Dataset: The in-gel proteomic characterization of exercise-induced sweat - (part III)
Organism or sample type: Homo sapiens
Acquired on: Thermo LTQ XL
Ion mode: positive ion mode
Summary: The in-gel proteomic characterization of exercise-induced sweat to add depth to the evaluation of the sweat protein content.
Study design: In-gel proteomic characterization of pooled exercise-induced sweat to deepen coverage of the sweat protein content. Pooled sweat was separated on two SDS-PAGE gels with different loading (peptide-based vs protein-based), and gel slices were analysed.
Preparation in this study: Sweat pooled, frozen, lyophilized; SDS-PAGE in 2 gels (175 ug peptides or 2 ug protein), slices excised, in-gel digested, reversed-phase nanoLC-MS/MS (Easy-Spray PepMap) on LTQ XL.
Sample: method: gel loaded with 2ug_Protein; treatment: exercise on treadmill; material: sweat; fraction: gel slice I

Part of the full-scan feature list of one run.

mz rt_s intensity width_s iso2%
519.276 1718 1.0e6 21 -
747.386 1718 9.1e5 29 -
390.234 1718 7.6e5 29 -
828.408 1718 7.4e5 21 11
414.233 1718 7.0e5 21 -
845.398 1718 6.9e5 29 -
584.338 1718 6.3e5 21 -
673.842 1718 4.6e5 29 -
741.374 1718 3.6e5 29 -
996.454 1718 3.3e5 28 -
702.832 1718 3.1e5 28 -
372.187 1718 2.9e5 28 -
488.261 1718 2.9e5 29 -
443.260 1718 2.9e5 21 -
414.707 1718 2.5e5 29 -
752.365 1718 2.5e5 29 -
358.160 1718 2.4e5 21 -
715.323 1718 2.3e5 21 -
457.275 1718 2.2e5 21 -
556.343 1718 2.0e5 29 -
713.381 1718 1.9e5 21 -
501.265 1718 1.8e5 29 -
357.194 1718 1.3e5 28 -
396.223 1718 1.2e5 21 -
941.491 1718 1.2e5 21 -
471.256 1718 1.2e5 29 -
757.343 1718 1.1e5 29 -
600.297 1718 1.0e5 37 -
638.812 1718 8.4e4 29 -
445.192 1718 8.3e4 37 -
415.181 1718 6.5e4 29 -
606.339 1745 7.4e4 24 -
685.831 1753 2.0e5 24 -
636.954 1776 1.9e5 24 -
704.088 1784 1.1e5 71 33
682.106 1784 9.7e4 98 25
641.626 1784 6.5e4 23 -
564.770 1793 1.4e5 23 -
564.519 1793 1.2e5 23 -
918.968 1793 6.7e4 23 -
876.428 1800 5.7e5 31 12
1161.561 1800 4.9e5 31 -
747.386 1800 2.7e5 31 -
975.497 1800 1.7e5 39 12
594.322 1800 9.5e4 39 -
594.071 1800 7.3e4 23 -
798.902 1808 5.7e5 24 -
532.937 1808 4.9e5 24 -
772.718 1808 2.1e5 47 -
809.893 1808 1.0e5 24 -
742.360 1808 1.0e5 31 -
678.331 1808 9.6e4 24 -
817.876 1808 6.6e4 24 -
702.361 1832 9.4e4 63 -
988.457 1839 6.7e5 31 -
816.423 1839 7.8e4 31 -
971.933 1847 1.1e5 31 -
530.612 1855 1.3e5 24 -
913.904 1855 1.1e5 31 -
795.414 1855 1.1e5 24 -
977.386 1887 3.4e5 30 -
906.408 1887 1.2e5 74 -
772.403 1895 6.6e4 46 -
677.352 1902 3.8e6 26 -
666.820 1902 1.0e5 26 -
618.813 1902 9.9e4 35 -
667.069 1902 7.9e4 26 -
579.287 1902 6.9e4 43 -
665.681 1908 6.1e6 26 -
741.434 1908 1.7e6 26 6
998.018 1908 1.2e6 35 -
791.902 1908 1.1e6 35 -
711.886 1908 9.6e5 26 -
876.954 1908 4.5e5 35 -
854.518 1908 3.6e5 35 -
659.677 1908 2.8e5 19 -
1009.008 1908 2.7e5 19 -
1422.767 1908 2.2e5 19 34
953.587 1908 2.2e5 35 -
413.238 1908 2.1e5 35 -
367.233 1908 2.1e5 35 -
470.186 1908 2.0e5 19 -
573.268 1908 1.9e5 19 -
1024.623 1908 1.8e5 19 -
528.270 1908 1.6e5 19 -
399.150 1908 1.6e5 19 -
1016.991 1908 1.5e5 19 -
531.298 1908 1.4e5 35 -
644.382 1908 1.2e5 35 -
569.255 1908 1.2e5 35 -
584.972 1908 1.2e5 19 -
385.243 1908 1.2e5 19 -
395.228 1908 1.2e5 19 -
1325.715 1908 1.1e5 35 28
622.666 1908 1.1e5 19 -
371.221 1908 1.1e5 19 -
729.285 1908 1.1e5 19 -
630.217 1908 1.0e5 19 -
1095.661 1908 1.0e5 35 -
724.408 1908 1.0e5 19 -
1024.974 1908 1.0e5 19 -
1042.449 1908 9.6e4 19 -
678.663 1908 9.2e4 19 -
488.143 1908 8.9e4 19 -
559.180 1908 8.3e4 19 -
1210.687 1908 7.7e4 19 -
1020.001 1908 7.5e4 19 -
1141.517 1908 7.5e4 19 -
848.944 1908 6.7e4 19 -
670.352 1914 3.6e5 21 -
905.906 1914 1.3e5 74 -
1005.526 1914 6.4e4 21 -
913.903 1921 7.4e5 29 -
694.364 1929 1.1e6 31 -
1302.619 1929 3.0e5 24 -
906.454 1929 1.6e5 31 -
705.355 1929 8.8e4 24 -
1387.722 1929 8.0e4 24 -
899.908 1937 1.6e5 31 -
1032.479 1937 6.5e4 52 -
716.346 1945 2.3e5 31 -
876.425 1945 8.5e4 30 -
955.938 1953 2.1e6 22 -
777.386 1953 2.9e5 22 -
966.928 1953 1.8e5 46 -
637.627 1953 1.6e5 30 -
890.471 1953 9.8e4 22 -
974.911 1953 8.3e4 22 -
1450.696 1953 7.2e4 22 -
447.254 1953 6.9e4 30 -
390.143 1953 6.3e4 28 -
700.823 1960 1.7e5 21 -
578.097 1960 1.2e5 21 -
687.356 1973 1.9e7 33 -
1012.601 1973 5.3e6 33 17
1373.706 1973 4.0e6 33 33
698.346 1973 1.7e6 33 -
362.112 1973 1.1e6 33 3
706.329 1973 1.0e6 33 -
506.803 1973 9.7e5 33 -
802.464 1973 8.9e5 33 10
689.376 1973 6.3e5 33 7
915.548 1973 5.6e5 33 16
699.330 1973 5.2e5 33 -
567.312 1973 4.7e5 33 -
666.380 1973 4.6e5 33 9
586.819 1973 4.1e5 33 -
714.315 1973 4.0e5 33 -
560.338 1973 3.3e5 33 -
572.248 1973 2.9e5 33 -
453.269 1973 2.8e5 33 -
1395.687 1973 2.6e5 33 -
357.176 1973 2.3e5 33 -
779.463 1973 2.0e5 33 -
719.817 1973 1.9e5 33 -
713.812 1973 1.8e5 41 -
725.304 1973 1.8e5 33 -
678.854 1973 1.8e5 33 -
615.330 1973 1.7e5 32 -
1140.568 1973 1.6e5 33 -
1027.484 1973 1.6e5 33 -
1229.651 1973 1.6e5 33 34
544.253 1973 1.3e5 33 -
1172.631 1973 1.2e5 33 -
710.321 1973 1.0e5 33 -
814.374 1973 1.0e5 33 -
720.331 1973 1.0e5 54 -
711.813 1973 9.0e4 33 -
658.845 1973 9.0e4 33 -
470.259 1973 8.6e4 33 -
928.416 1973 8.3e4 33 -
994.591 1973 7.7e4 33 -
466.559 1973 7.6e4 18 -
866.496 1973 7.5e4 26 -
539.317 1973 7.5e4 33 -
709.337 1978 4.0e5 41 -
685.332 1978 2.4e5 33 -
717.320 1978 2.3e5 47 -
459.164 1978 1.8e5 33 -
456.244 1978 1.8e5 33 -
638.385 1978 1.5e5 33 -
446.296 1978 1.3e5 33 -
689.861 1978 1.3e5 26 -
728.311 1978 1.1e5 41 -
818.418 1978 1.1e5 19 -
471.222 1978 1.0e5 33 -
569.328 1978 9.6e4 33 -
765.862 1978 9.5e4 27 -
736.315 1978 8.9e4 40 -
371.174 1978 8.5e4 33 -
733.287 1978 7.5e4 33 -
1411.654 1978 7.1e4 26 -
1530.719 1978 6.4e4 33 -
751.383 1985 7.0e5 28 -
672.339 1985 1.1e5 48 -
688.292 1993 9.7e4 33 -
694.364 2000 3.9e5 35 -
1107.558 2000 3.7e5 27 -
1026.616 2000 1.1e5 27 -
1387.721 2000 6.4e4 29 -
